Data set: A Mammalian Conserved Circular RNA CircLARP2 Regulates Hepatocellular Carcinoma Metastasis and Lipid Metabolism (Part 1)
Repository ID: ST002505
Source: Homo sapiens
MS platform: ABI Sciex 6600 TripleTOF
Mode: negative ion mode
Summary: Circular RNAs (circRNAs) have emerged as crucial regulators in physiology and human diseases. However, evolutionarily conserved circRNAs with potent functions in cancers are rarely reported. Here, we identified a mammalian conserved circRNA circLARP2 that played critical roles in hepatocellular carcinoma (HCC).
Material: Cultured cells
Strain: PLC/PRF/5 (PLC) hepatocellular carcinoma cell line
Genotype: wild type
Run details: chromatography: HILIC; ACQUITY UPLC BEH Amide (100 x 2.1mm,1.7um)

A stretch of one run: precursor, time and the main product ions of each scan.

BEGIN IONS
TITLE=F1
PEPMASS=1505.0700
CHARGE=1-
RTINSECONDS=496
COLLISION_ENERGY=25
163.085 23
203.620 23
253.045 26
253.218 999
254.221 268
287.026 23
301.948 47
318.809 23
478.296 51
537.885 26
714.510 336
715.513 337
1425.299 27
END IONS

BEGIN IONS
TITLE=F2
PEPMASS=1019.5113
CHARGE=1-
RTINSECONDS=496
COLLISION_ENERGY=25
102.888 99
241.013 219
281.251 224
301.948 123
303.235 187
417.244 120
579.300 79
883.536 999
END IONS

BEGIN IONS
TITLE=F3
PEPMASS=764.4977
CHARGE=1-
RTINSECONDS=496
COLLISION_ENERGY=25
83.919 22
168.043 75
224.070 45
227.202 296
253.218 999
259.242 44
279.235 45
285.259 36
301.949 70
303.234 522
329.250 592
449.071 23
452.280 35
460.275 27
478.297 43
495.040 24
526.193 26
704.546 41
714.511 159
END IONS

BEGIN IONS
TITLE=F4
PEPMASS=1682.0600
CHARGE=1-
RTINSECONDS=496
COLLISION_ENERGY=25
78.958 120
86.576 70
90.228 67
92.177 62
95.218 67
152.995 103
241.013 220
281.250 251
301.901 216
303.233 266
304.239 134
764.428 75
883.538 914
884.544 999
1044.317 86
END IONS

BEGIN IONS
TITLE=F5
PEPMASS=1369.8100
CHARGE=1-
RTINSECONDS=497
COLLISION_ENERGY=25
87.008 407
290.091 999
291.847 430
301.893 719
419.298 376
1369.816 471
END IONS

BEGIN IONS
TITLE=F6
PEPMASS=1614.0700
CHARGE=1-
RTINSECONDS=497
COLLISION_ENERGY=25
78.958 97
85.543 23
94.918 21
112.985 85
152.995 92
163.844 22
219.997 22
223.002 49
241.013 338
259.023 28
281.250 343
282.254 71
297.040 46
303.234 266
304.238 81
417.244 160
418.251 24
449.448 23
560.221 23
579.296 119
580.299 68
597.309 26
883.538 896
884.541 999
1191.537 29
1232.692 25
END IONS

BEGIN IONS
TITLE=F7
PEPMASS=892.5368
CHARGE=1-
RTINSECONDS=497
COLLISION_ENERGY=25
110.079 121
112.985 999
334.526 133
445.910 129
END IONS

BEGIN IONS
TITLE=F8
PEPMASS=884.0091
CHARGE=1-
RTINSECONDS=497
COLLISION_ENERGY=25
78.958 199
96.969 65
109.886 14
143.043 15
152.996 327
205.197 22
223.001 236
241.012 999
242.015 58
259.023 76
259.244 90
281.250 992
282.253 137
288.199 14
297.038 135
298.044 20
299.179 15
303.234 920
304.237 142
315.014 20
315.050 41
417.243 387
418.246 75
435.257 20
439.228 43
579.296 318
580.298 83
597.309 84
598.304 27
601.280 53
END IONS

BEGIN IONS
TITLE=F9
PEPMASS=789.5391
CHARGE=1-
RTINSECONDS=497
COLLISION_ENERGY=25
111.024 193
112.985 999
150.088 206
253.215 238
END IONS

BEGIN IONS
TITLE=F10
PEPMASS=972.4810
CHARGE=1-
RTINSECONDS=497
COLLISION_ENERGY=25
106.067 60
174.956 999
200.885 64
242.945 79
286.864 73
338.264 75
572.238 69
624.523 82
956.291 86
END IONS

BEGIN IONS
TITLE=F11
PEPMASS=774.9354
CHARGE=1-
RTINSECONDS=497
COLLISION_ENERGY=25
168.043 15
253.218 999
254.222 101
478.296 32
714.511 176
715.513 59
END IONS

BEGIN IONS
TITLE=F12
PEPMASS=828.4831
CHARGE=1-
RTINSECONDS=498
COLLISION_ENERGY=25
236.026 101
253.218 999
283.244 420
327.235 977
450.265 183
525.844 103
760.491 595
768.562 149
END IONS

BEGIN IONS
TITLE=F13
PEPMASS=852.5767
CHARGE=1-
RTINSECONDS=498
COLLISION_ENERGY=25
162.839 347
180.063 337
255.234 499
301.902 731
327.234 989
792.562 999
END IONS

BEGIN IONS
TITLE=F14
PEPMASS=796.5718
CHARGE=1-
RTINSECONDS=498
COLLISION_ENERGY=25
241.954 145
255.234 999
269.760 121
355.717 127
360.904 139
655.715 122
736.557 536
END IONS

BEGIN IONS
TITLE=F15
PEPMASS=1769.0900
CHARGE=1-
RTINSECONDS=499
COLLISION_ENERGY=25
78.958 107
85.735 27
96.969 36
107.606 27
110.629 29
120.615 27
152.996 116
223.002 67
232.142 28
241.012 361
242.016 35
259.024 36
259.245 26
277.309 27
280.803 31
281.250 380
282.253 69
297.040 32
303.234 305
304.238 88
326.431 37
417.241 143
418.244 61
422.868 31
579.296 139
580.302 55
883.538 999
884.539 975
1678.122 35
END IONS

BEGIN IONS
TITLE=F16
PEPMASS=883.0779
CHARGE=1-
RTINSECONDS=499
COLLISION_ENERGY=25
78.958 167
90.001 24
96.968 31
152.995 307
201.227 22
205.196 26
223.002 226
241.012 964
241.040 49
259.023 78
259.244 76
281.249 999
295.096 35
297.039 155
303.234 978
315.050 44
417.242 418
435.249 30
439.231 46
439.296 24
579.296 346
597.309 71
601.283 85
END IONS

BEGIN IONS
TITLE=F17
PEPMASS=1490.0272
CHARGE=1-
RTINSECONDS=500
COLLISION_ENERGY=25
108.914 92
140.012 111
250.042 100
253.218 850
283.245 383
327.235 999
760.492 659
969.457 111
1047.210 125
END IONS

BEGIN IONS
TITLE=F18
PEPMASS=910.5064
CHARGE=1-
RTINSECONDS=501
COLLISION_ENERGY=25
78.081 30
78.958 77
112.985 999
131.171 30
152.995 132
180.973 75
223.002 84
241.013 361
242.018 44
245.906 33
267.999 32
281.249 266
282.253 144
297.039 40
306.262 31
329.250 169
330.255 148
417.242 124
418.248 93
563.607 33
579.292 71
580.302 73
END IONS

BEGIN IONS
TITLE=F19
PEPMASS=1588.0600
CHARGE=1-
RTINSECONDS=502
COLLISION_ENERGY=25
85.249 261
112.986 262
241.012 372
301.904 383
303.238 379
322.812 254
546.924 258
883.539 730
884.538 999
1350.394 321
END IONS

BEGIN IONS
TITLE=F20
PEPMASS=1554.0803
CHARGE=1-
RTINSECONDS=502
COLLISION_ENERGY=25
224.006 137
253.218 999
282.357 137
299.820 113
301.946 160
301.964 154
303.236 499
422.114 117
458.398 111
622.318 124
714.512 490
719.645 106
764.528 454
867.844 128
1125.747 168
1227.141 135
END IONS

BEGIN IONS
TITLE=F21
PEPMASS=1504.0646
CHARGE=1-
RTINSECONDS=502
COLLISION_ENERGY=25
100.129 29
227.202 88
253.218 999
279.236 163
368.230 30
478.295 49
714.512 689
897.169 32
END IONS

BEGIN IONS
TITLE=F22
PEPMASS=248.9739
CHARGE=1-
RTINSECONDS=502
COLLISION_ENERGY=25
112.985 79
216.968 7
235.038 6
248.974 999
END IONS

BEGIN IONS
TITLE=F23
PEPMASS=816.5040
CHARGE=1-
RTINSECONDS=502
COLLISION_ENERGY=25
112.985 999
278.135 57
301.948 141
608.904 78
657.449 62
END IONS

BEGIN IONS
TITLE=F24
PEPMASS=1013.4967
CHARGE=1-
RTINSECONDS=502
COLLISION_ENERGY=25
324.967 125
371.005 112
399.001 299
417.014 999
495.019 85
635.252 204
681.254 173
703.256 121
END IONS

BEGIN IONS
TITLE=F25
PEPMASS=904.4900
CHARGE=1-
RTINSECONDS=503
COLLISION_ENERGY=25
82.999 36
89.024 45
146.961 302
174.956 999
673.385 43
728.324 42
858.619 45
902.497 46
END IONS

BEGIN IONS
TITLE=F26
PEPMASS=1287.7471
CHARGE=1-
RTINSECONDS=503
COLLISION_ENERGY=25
113.024 732
119.035 622
161.046 999
235.093 522
301.975 627
331.118 626
454.169 627
771.002 629
END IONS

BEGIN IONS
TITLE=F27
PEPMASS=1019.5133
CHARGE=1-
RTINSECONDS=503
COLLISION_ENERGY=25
241.013 207
281.250 174
303.235 246
417.243 100
529.613 91
579.300 111
883.539 999
END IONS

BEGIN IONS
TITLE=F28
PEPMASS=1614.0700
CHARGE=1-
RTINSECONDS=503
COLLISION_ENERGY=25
78.958 103
83.675 52
84.973 57
87.296 52
112.985 102
152.996 58
241.012 368
281.249 315
282.254 67
303.233 262
304.237 85
334.021 58
417.243 149
579.294 100
823.169 65
883.539 837
884.543 999
END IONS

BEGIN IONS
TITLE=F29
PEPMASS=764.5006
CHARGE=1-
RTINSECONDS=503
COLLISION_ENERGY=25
78.958 20
168.043 46
205.196 14
224.069 38
227.202 40
253.218 727
259.244 77
275.204 17
277.217 16
279.234 57
303.234 999
329.251 25
478.297 76
704.546 21
714.512 74
END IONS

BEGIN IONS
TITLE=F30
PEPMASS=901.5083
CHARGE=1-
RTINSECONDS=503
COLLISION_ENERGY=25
78.958 118
150.996 98
241.013 289
253.218 130
255.234 213
273.979 105
303.235 168
329.250 112
391.230 125
412.885 115
442.028 119
607.863 119
833.523 999
894.035 128
END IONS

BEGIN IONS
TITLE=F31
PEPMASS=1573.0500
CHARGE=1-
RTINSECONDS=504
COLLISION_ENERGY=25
88.361 65
112.985 999
253.217 79
403.287 75
955.980 76
1301.553 80
END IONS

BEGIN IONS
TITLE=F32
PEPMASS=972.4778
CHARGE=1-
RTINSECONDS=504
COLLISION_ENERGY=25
146.960 68
174.956 999
242.944 74
283.059 34
END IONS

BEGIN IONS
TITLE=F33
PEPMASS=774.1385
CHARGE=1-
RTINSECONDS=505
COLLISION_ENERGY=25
168.042 27
224.070 18
227.202 115
253.218 999
279.234 249
452.278 13
460.286 13
478.297 41
714.511 313
END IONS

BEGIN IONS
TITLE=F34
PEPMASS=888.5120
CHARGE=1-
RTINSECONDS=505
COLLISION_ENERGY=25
115.920 484
130.983 282
158.978 999
231.069 166
552.790 165
842.173 174
END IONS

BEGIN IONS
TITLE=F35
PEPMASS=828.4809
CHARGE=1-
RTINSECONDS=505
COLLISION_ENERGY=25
136.933 106
253.217 745
283.245 416
327.234 999
402.304 115
473.320 109
477.087 117
556.848 115
760.497 485
END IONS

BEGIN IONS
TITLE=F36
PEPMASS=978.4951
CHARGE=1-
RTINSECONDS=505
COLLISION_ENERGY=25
108.193 52
112.985 999
126.664 44
180.974 110
217.659 46
937.682 53
END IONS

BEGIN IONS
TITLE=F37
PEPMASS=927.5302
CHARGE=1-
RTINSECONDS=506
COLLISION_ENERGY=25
78.958 69
152.996 91
200.982 76
241.013 188
279.234 249
281.250 236
414.058 69
417.247 118
646.978 79
859.536 999
END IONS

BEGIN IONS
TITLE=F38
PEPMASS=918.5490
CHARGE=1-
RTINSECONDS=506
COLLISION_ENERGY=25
85.627 109
112.299 92
112.985 999
131.243 97
131.769 124
234.476 97
493.216 93
END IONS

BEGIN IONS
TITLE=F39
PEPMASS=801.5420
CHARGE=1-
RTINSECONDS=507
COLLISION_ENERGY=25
78.932 15
112.985 999
227.203 21
253.218 161
254.222 95
279.234 194
280.238 139
281.246 19
301.903 30
548.896 15
673.532 123
741.528 154
END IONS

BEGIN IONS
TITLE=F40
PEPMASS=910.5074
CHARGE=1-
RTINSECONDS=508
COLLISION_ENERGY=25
112.985 999
152.996 55
173.960 42
180.973 87
223.001 53
241.013 147
281.248 48
282.254 42
303.235 40
307.269 60
381.094 38
395.974 40
END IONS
